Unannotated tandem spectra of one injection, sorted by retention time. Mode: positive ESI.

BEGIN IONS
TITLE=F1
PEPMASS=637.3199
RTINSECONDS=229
344.171 100
343.164 55
637.320 49
469.255 22
345.175 21
512.237 16
470.259 7
513.239 5
635.306 4
346.177 2
468.247 2
323.145 2
633.837 2
510.222 2
335.182 1
471.264 1
634.341 1
321.164 1
271.142 1
329.150 1
511.226 1
END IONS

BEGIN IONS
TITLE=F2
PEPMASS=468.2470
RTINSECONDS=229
344.172 100
345.176 24
343.164 16
285.159 14
468.249 12
347.170 8
466.289 5
286.161 3
465.245 3
346.178 3
156.077 3
271.142 3
182.092 2
180.102 2
110.071 2
168.077 2
447.096 1
166.086 1
283.144 1
133.086 1
89.059 1
420.284 1
225.140 1
449.251 1
447.235 1
177.111 1
329.152 1
END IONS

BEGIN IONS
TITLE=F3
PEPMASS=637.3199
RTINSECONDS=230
344.171 100
343.164 43
637.320 38
345.174 21
469.254 18
323.146 16
512.235 13
335.182 8
470.259 7
634.336 7
311.079 7
633.835 7
303.133 7
333.063 6
324.147 6
325.159 5
321.167 5
513.239 4
468.247 4
635.304 4
325.196 4
331.152 4
325.117 3
346.178 3
351.177 3
180.102 3
367.203 3
337.103 3
386.206 3
257.130 3
324.180 3
351.206 3
357.135 2
510.222 2
634.841 2
387.209 2
END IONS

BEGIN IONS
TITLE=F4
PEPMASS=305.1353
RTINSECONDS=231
305.135 100
257.127 92
180.102 47
229.133 37
243.112 32
285.124 25
212.108 17
229.094 16
124.077 16
258.129 15
228.088 14
215.079 13
290.207 12
201.139 12
215.119 12
132.028 11
240.101 11
242.105 10
214.120 9
244.115 9
272.200 8
200.092 8
303.124 8
151.042 7
143.088 7
202.118 7
174.093 7
138.090 7
286.127 7
122.060 6
288.192 6
107.087 6
165.054 6
164.070 6
86.026 6
201.098 6
END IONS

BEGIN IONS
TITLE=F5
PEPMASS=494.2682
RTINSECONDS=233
474.355 100
475.359 24
494.272 20
180.102 17
128.071 10
491.259 7
206.081 6
267.155 5
476.362 5
492.258 4
89.060 4
375.121 3
265.141 3
177.112 3
133.088 3
166.088 2
398.342 2
148.075 2
202.083 2
368.136 2
233.075 2
124.078 2
257.129 2
371.173 2
475.216 2
475.264 2
357.111 2
303.162 2
370.182 2
277.096 2
299.234 1
311.079 1
369.161 1
491.774 1
294.136 1
367.161 1
END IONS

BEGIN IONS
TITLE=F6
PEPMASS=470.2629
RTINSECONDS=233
345.179 100
470.263 42
344.172 36
156.077 24
346.182 24
468.303 15
166.086 14
110.072 13
180.101 9
467.259 7
285.159 7
468.255 6
126.091 5
343.164 5
182.091 4
347.185 3
178.087 2
303.170 2
271.142 2
83.087 2
157.080 2
327.171 2
152.070 2
272.149 2
124.076 2
286.160 1
422.299 1
167.090 1
375.123 1
194.082 1
END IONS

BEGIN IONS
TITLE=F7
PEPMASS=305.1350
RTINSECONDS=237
305.135 100
180.101 23
259.084 13
124.075 7
277.093 5
303.123 4
150.093 4
241.075 4
138.093 4
162.089 3
136.077 3
217.074 3
288.195 3
203.059 3
107.086 3
303.156 3
120.083 3
95.086 3
135.114 3
93.070 3
215.020 3
121.088 3
119.087 2
181.103 2
147.118 2
164.073 2
303.206 2
157.100 2
134.096 2
160.075 2
108.081 2
105.031 2
219.098 2
153.050 2
261.146 2
105.068 2
END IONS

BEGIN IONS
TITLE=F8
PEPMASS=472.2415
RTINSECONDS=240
180.101 100
303.169 19
347.159 19
181.104 12
168.066 8
469.306 6
124.076 5
348.162 5
304.172 4
470.309 3
110.071 2
423.304 2
249.145 2
166.087 1
138.091 1
156.076 1
472.242 1
307.130 1
157.079 1
END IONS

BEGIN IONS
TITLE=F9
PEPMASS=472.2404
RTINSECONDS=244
180.101 100
347.158 23
303.168 14
181.104 13
168.066 9
124.076 6
348.162 5
304.171 3
469.284 2
325.148 2
125.081 1
166.086 1
344.172 1
399.119 1
472.240 1
469.198 1
470.280 1
343.163 1
138.091 1
END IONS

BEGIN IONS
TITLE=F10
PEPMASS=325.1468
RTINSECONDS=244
323.181 100
124.075 22
125.083 20
126.091 20
110.061 15
305.168 11
83.087 9
121.101 7
224.059 6
242.067 6
307.193 6
323.112 5
98.061 5
254.070 5
135.078 5
307.236 5
306.202 5
134.096 5
149.096 5
200.061 5
95.086 4
145.101 4
163.110 4
272.077 4
323.237 4
131.084 4
209.071 4
165.129 4
207.056 3
109.065 3
249.144 3
180.099 3
107.087 3
191.108 3
288.186 3
123.080 3
END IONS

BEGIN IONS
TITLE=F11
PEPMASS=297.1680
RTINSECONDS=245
285.158 100
124.076 61
211.121 45
164.070 27
225.137 24
126.091 24
180.102 22
110.059 21
125.082 21
136.075 20
283.142 20
83.086 19
212.128 19
269.127 19
166.086 19
271.141 18
211.074 17
270.134 17
286.162 16
213.136 10
272.152 10
226.144 8
96.080 7
284.151 7
178.083 6
197.060 6
152.071 6
199.074 6
165.073 5
107.050 5
239.153 5
224.131 5
215.021 5
210.113 5
226.038 5
225.092 4
END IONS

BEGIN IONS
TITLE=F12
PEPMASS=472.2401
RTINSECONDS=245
180.101 100
347.157 18
181.104 15
303.167 13
470.302 9
401.134 9
124.076 7
469.286 7
325.149 7
168.064 7
326.154 7
399.118 7
126.092 6
348.164 4
141.065 4
400.126 4
345.175 4
324.141 3
325.651 3
125.083 3
263.111 3
383.124 2
326.657 2
304.173 2
343.162 2
344.173 2
381.113 2
402.140 2
166.086 2
469.201 2
470.214 1
249.109 1
316.105 1
315.138 1
179.094 1
382.121 1
END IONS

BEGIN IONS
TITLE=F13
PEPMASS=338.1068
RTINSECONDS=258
336.184 100
335.180 43
338.108 7
124.075 5
336.248 5
204.047 5
289.095 5
180.100 4
138.089 4
320.182 3
147.078 3
119.085 3
136.923 3
184.093 3
105.035 3
294.914 3
318.189 2
215.020 2
109.064 2
217.082 2
164.069 2
210.110 2
209.105 2
197.009 2
208.094 2
145.099 2
320.107 2
149.095 2
153.071 2
137.061 2
243.088 2
164.107 2
159.079 2
261.101 2
269.116 2
151.076 2
END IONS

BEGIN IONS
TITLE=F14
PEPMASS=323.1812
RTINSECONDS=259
323.181 100
180.101 62
321.166 45
256.049 44
238.038 35
107.049 33
228.053 21
321.130 21
98.976 18
175.027 15
210.043 14
158.996 14
192.031 14
124.074 12
220.025 11
181.104 11
116.986 11
166.084 11
157.019 10
177.006 10
107.086 10
120.080 10
219.015 9
240.049 8
138.093 8
137.061 8
178.049 7
243.021 7
257.053 7
133.028 7
121.091 7
175.106 7
151.074 7
159.116 7
247.086 7
147.082 7
END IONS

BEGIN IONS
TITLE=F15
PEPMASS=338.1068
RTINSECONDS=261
336.184 100
335.181 40
273.098 17
167.070 14
291.110 14
336.251 13
255.089 10
180.102 8
338.110 8
215.022 5
124.075 5
147.119 4
217.073 4
105.070 3
162.090 3
130.064 3
294.918 3
151.075 3
243.087 3
93.074 3
95.087 3
148.118 3
292.111 3
81.069 3
107.086 3
134.099 3
225.076 2
165.090 2
119.084 2
199.065 2
148.073 2
245.066 2
139.080 2
125.097 2
211.082 2
105.035 2
END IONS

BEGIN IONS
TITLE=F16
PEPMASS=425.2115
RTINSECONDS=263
425.211 100
301.188 41
423.231 26
423.197 26
300.182 14
180.101 10
209.078 10
302.191 9
123.042 6
122.095 6
136.076 5
126.091 5
303.134 4
422.236 4
227.126 4
161.130 4
125.095 4
257.128 3
265.101 3
405.224 3
107.086 3
410.300 3
217.143 3
351.209 3
353.239 3
255.093 3
231.051 3
167.069 3
151.073 3
245.139 2
133.101 2
303.168 2
241.168 2
95.087 2
199.096 2
181.105 2
END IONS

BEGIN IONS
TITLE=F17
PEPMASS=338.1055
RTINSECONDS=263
336.184 100
291.109 90
273.099 52
338.106 50
336.252 48
124.076 37
167.071 37
255.091 36
335.179 36
180.102 32
217.069 18
274.104 17
237.081 17
109.065 16
177.090 16
91.054 15
269.108 15
123.080 14
125.096 14
105.069 13
166.087 13
147.117 13
215.057 13
137.058 13
312.923 13
109.101 13
229.073 12
143.087 12
159.117 12
318.218 12
133.101 12
165.130 12
125.059 12
119.084 12
107.085 11
194.080 11
END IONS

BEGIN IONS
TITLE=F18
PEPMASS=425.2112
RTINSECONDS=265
425.213 100
423.231 45
423.198 40
301.189 32
300.180 23
180.102 19
422.255 15
136.075 14
410.300 11
161.132 8
209.076 7
123.042 7
302.192 6
303.132 6
273.220 6
166.086 6
351.213 6
380.328 6
119.084 6
353.243 5
149.095 5
124.077 5
107.085 5
249.064 5
422.166 5
406.272 4
257.127 4
131.084 4
245.065 4
265.100 4
285.130 4
303.168 4
149.132 4
138.090 4
263.077 3
121.101 3
END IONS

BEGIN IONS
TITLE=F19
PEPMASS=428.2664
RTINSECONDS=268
428.267 100
414.334 79
425.247 13
180.100 13
112.076 10
426.250 8
426.294 5
242.119 5
302.136 5
300.126 5
255.208 5
133.100 4
273.219 4
146.027 4
301.184 4
287.117 4
159.117 4
415.334 3
355.203 3
147.117 3
161.130 3
414.225 3
385.187 3
243.099 3
367.174 3
396.324 3
166.084 3
93.069 3
303.133 3
351.179 3
337.195 3
269.131 3
426.190 2
387.205 2
131.086 2
261.099 2
END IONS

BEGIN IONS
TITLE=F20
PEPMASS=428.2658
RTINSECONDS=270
428.267 100
414.333 55
180.102 30
426.220 27
425.246 27
146.027 23
425.214 21
426.250 20
403.197 19
385.184 18
242.120 17
261.102 13
123.079 12
414.228 12
247.087 12
95.085 11
131.086 11
159.117 10
302.136 10
133.102 10
155.105 10
181.102 9
100.021 9
209.117 9
353.249 9
135.079 9
147.116 9
125.095 9
316.157 8
426.302 8
145.099 8
111.079 8
303.167 8
119.087 8
367.173 8
149.094 8
END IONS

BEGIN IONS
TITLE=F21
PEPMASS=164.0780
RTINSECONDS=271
105.034 100
95.049 23
77.039 18
106.038 9
84.959 2
96.054 2
91.054 1
102.970 1
END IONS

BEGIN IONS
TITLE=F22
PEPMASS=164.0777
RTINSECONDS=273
105.035 100
95.049 24
77.040 22
106.038 9
84.959 2
96.054 1
78.040 1
END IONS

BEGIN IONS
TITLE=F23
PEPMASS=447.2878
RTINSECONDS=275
447.289 100
227.126 7
180.101 7
335.180 4
445.217 4
215.021 4
245.136 3
445.259 3
123.081 3
261.108 3
309.168 3
189.111 2
413.216 2
125.095 2
197.012 2
251.124 2
291.153 2
151.073 2
258.062 2
430.328 2
171.101 1
444.239 1
124.076 1
391.208 1
263.076 1
153.091 1
256.047 1
133.103 1
404.289 1
433.251 1
97.101 1
245.069 1
181.105 1
443.225 1
313.097 1
163.074 1
END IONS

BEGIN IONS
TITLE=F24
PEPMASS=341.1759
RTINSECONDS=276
215.020 100
197.010 82
245.068 80
163.074 76
105.033 72
263.078 65
179.001 50
227.060 47
271.120 47
180.101 34
295.081 34
149.011 31
253.107 30
191.057 27
247.081 26
160.992 26
209.067 24
107.085 23
95.085 21
269.106 20
209.047 20
313.090 19
217.074 17
333.167 16
319.104 16
133.100 15
124.075 15
131.001 14
149.096 14
106.036 14
273.100 14
121.099 13
229.071 13
119.084 13
181.048 13
249.063 13
END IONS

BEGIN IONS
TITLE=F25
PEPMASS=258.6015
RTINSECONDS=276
215.021 100
105.033 87
197.011 83
179.000 46
163.074 27
160.990 22
106.037 10
198.016 10
216.024 9
133.018 6
131.000 5
191.057 5
149.012 5
112.990 5
233.034 5
115.007 5
189.043 4
234.950 4
209.067 4
207.051 3
164.079 3
121.066 3
91.055 3
199.017 3
95.049 3
77.038 3
180.004 2
81.070 2
151.028 2
231.058 2
167.022 2
165.042 2
109.100 2
238.036 2
201.003 2
178.967 2
END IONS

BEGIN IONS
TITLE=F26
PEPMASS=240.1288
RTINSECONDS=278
105.033 100
163.075 23
106.036 10
95.050 6
77.040 4
164.078 3
123.044 1
79.055 1
END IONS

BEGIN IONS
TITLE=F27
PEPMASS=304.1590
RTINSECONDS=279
215.021 100
287.113 61
197.011 61
269.103 53
231.089 38
247.084 29
179.001 26
180.101 26
160.990 21
105.033 19
243.088 18
271.118 18
251.093 16
295.082 15
229.073 15
191.058 13
209.069 13
270.108 12
217.073 12
225.077 11
216.024 11
257.104 10
213.077 9
253.110 8
288.119 8
189.043 8
123.043 7
149.061 7
171.032 7
235.083 7
273.096 6
133.099 6
165.126 6
207.052 6
285.099 6
239.096 5
END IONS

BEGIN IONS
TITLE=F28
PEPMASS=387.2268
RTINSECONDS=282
369.193 100
247.085 81
159.117 59
245.067 57
353.244 55
385.212 48
133.100 46
95.085 44
125.095 42
145.099 42
351.181 38
107.084 38
385.254 35
229.075 35
135.116 34
109.099 34
287.117 34
371.257 33
180.099 32
385.162 32
83.087 31
269.101 31
165.089 29
230.115 28
151.112 28
161.134 28
301.096 26
263.077 26
121.102 26
93.070 26
147.114 25
163.111 25
181.122 25
147.080 25
199.146 25
81.071 25
END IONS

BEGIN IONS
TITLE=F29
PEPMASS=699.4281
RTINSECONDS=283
369.192 100
387.202 64
370.197 22
353.227 16
367.205 16
388.203 14
699.425 12
180.101 9
697.401 8
303.170 8
385.189 6
371.193 6
697.307 5
354.229 5
696.389 4
247.086 4
351.205 4
665.303 4
366.193 3
666.313 3
389.197 3
366.138 3
262.108 3
337.106 3
696.305 3
373.193 3
391.199 3
410.203 3
280.118 3
368.212 2
289.154 2
229.071 2
403.191 2
335.188 2
395.288 2
301.151 2
END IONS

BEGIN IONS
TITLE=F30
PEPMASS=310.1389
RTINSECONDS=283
93.070 100
81.070 81
105.033 78
95.087 75
109.100 69
133.100 68
123.080 66
149.060 64
145.101 63
105.070 60
136.076 60
147.116 58
290.207 57
161.095 52
121.101 51
95.047 51
119.085 47
117.071 44
125.060 42
107.084 41
173.118 40
287.111 40
109.065 37
91.053 35
175.112 35
275.198 34
128.143 33
129.067 33
171.118 33
83.087 32
229.077 31
123.115 30
149.097 29
231.052 29
67.057 27
79.053 27
END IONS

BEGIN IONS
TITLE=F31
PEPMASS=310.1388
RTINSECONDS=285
149.061 100
128.143 94
93.070 86
133.100 84
135.116 81
81.071 79
121.101 70
136.074 70
290.211 66
91.055 60
105.033 58
107.087 52
145.100 51
291.237 50
149.094 47
105.071 45
123.079 44
167.070 43
95.049 42
125.097 40
189.127 39
131.082 38
137.095 38
245.068 38
83.051 38
117.069 37
95.085 34
79.056 34
143.085 33
157.101 32
147.077 31
159.115 31
166.085 31
119.084 31
143.071 31
149.010 30
END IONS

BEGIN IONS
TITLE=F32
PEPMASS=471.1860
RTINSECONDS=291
471.186 100
263.078 90
301.093 82
245.068 77
319.105 33
227.057 26
302.095 13
283.083 13
227.126 11
246.070 11
264.080 8
245.135 8
469.235 7
259.086 7
209.047 7
281.088 6
125.094 6
469.322 6
261.108 6
107.085 5
173.089 5
133.100 5
241.074 5
415.162 5
180.100 5
95.085 5
117.070 5
468.246 5
253.193 4
320.106 4
453.176 4
469.279 4
468.313 4
145.100 4
159.115 4
147.116 4
END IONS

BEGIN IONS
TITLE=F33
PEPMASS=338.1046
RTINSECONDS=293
338.105 100
336.181 53
335.181 40
318.238 37
211.091 35
215.020 32
131.087 28
117.068 28
126.092 27
135.081 23
149.057 21
105.069 20
263.079 20
227.064 19
147.116 18
133.101 18
141.091 18
137.063 18
318.200 18
245.067 18
130.065 17
149.095 17
125.095 16
187.108 16
150.131 16
285.102 16
269.105 16
105.034 16
197.132 16
95.086 16
147.078 15
161.130 15
279.114 15
124.075 15
294.915 15
151.075 14
END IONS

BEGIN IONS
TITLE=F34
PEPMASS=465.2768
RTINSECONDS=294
465.276 100
463.261 57
463.228 29
463.307 21
171.075 18
180.101 10
462.248 7
147.115 6
447.271 6
174.091 6
251.123 5
125.094 5
109.102 5
445.214 4
462.321 4
249.141 4
133.099 4
119.086 4
149.096 4
449.251 4
117.069 4
177.090 3
263.077 3
145.101 3
419.271 3
231.136 3
159.119 3
81.071 3
403.205 3
107.084 3
183.116 3
123.041 3
251.177 3
187.146 3
307.147 3
173.132 3
END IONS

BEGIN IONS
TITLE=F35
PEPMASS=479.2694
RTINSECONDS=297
477.277 100
418.256 54
255.096 45
123.054 42
286.214 32
330.202 30
466.326 30
476.263 24
462.245 23
180.100 19
419.259 18
235.091 16
249.107 13
347.233 13
305.131 10
287.217 10
463.243 10
331.205 9
276.121 9
291.116 8
146.059 7
174.091 7
476.341 7
160.076 6
459.270 6
119.085 6
125.096 6
312.192 6
147.116 6
302.207 6
356.240 6
148.075 5
133.099 5
284.195 5
477.153 5
303.167 5
END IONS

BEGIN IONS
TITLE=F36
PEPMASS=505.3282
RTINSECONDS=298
505.328 100
503.293 16
227.124 3
180.101 3
502.262 2
267.156 2
145.102 2
147.114 2
202.083 2
181.121 2
301.157 2
471.249 2
233.077 2
387.204 2
247.085 2
465.246 2
161.132 2
245.137 1
165.088 1
351.169 1
163.110 1
489.273 1
143.106 1
166.084 1
445.222 1
147.080 1
251.126 1
485.269 1
137.092 1
93.070 1
149.094 1
111.079 1
191.107 1
283.153 1
447.240 1
476.185 1
END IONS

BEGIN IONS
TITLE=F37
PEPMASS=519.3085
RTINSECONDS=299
519.310 100
447.287 40
517.306 40
463.189 16
448.291 11
201.126 8
403.170 6
142.938 5
117.070 5
283.128 4
516.296 4
159.116 3
343.148 3
143.086 3
516.332 3
183.115 2
145.101 2
481.242 2
223.110 2
278.148 2
261.143 2
501.283 2
107.086 2
501.305 2
307.148 2
499.262 2
387.203 2
262.149 2
191.066 2
499.291 2
125.097 2
119.086 2
180.103 2
227.123 2
135.115 2
121.063 2
END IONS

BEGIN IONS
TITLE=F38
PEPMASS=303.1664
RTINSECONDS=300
180.100 100
124.076 32
138.091 23
141.069 14
169.064 13
170.068 13
123.043 11
121.089 11
120.080 11
142.073 9
301.172 8
229.072 7
95.086 7
188.079 7
247.084 7
131.085 7
112.075 6
91.054 5
231.096 5
187.027 5
177.089 5
161.097 5
199.063 5
134.098 5
181.102 5
227.058 5
189.165 5
197.045 5
131.047 5
95.050 5
243.145 4
216.072 4
79.054 4
135.104 4
185.134 4
223.116 4
END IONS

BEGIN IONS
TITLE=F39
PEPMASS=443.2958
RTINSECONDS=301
317.123 100
313.150 75
188.066 55
149.058 40
440.230 32
202.082 30
189.075 27
325.150 25
239.125 24
441.232 22
137.094 22
318.126 20
95.086 20
161.130 19
133.101 19
119.085 19
107.085 18
130.065 18
227.127 18
151.110 17
259.163 17
147.115 17
125.096 16
121.101 15
261.181 14
145.100 14
135.080 14
177.126 14
109.100 13
173.095 13
163.109 13
199.145 12
319.133 12
180.102 12
161.095 12
221.150 12
END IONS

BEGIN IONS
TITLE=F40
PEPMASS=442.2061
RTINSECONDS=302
439.227 100
442.206 94
317.123 60
440.232 45
313.149 40
149.059 35
145.100 30
135.115 29
188.067 29
202.082 28
95.086 24
161.131 23
107.084 22
159.116 22
130.064 22
133.100 21
119.085 21
121.100 20
147.115 19
149.096 18
109.100 18
259.167 17
318.123 17
157.100 17
221.152 16
105.069 16
131.084 16
151.110 15
143.085 15
146.057 15
189.074 15
171.114 13
261.184 13
163.111 13
273.182 13
173.096 13
END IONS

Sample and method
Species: Homo sapiens
MS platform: impact
Extract: methanol-water (1:1)
Method: C18 reverse phase, positive ESI, Bruker Maxis Impact
Clinical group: healthy
Material: feces
Title: SEED Grants - - Fecal
Accession: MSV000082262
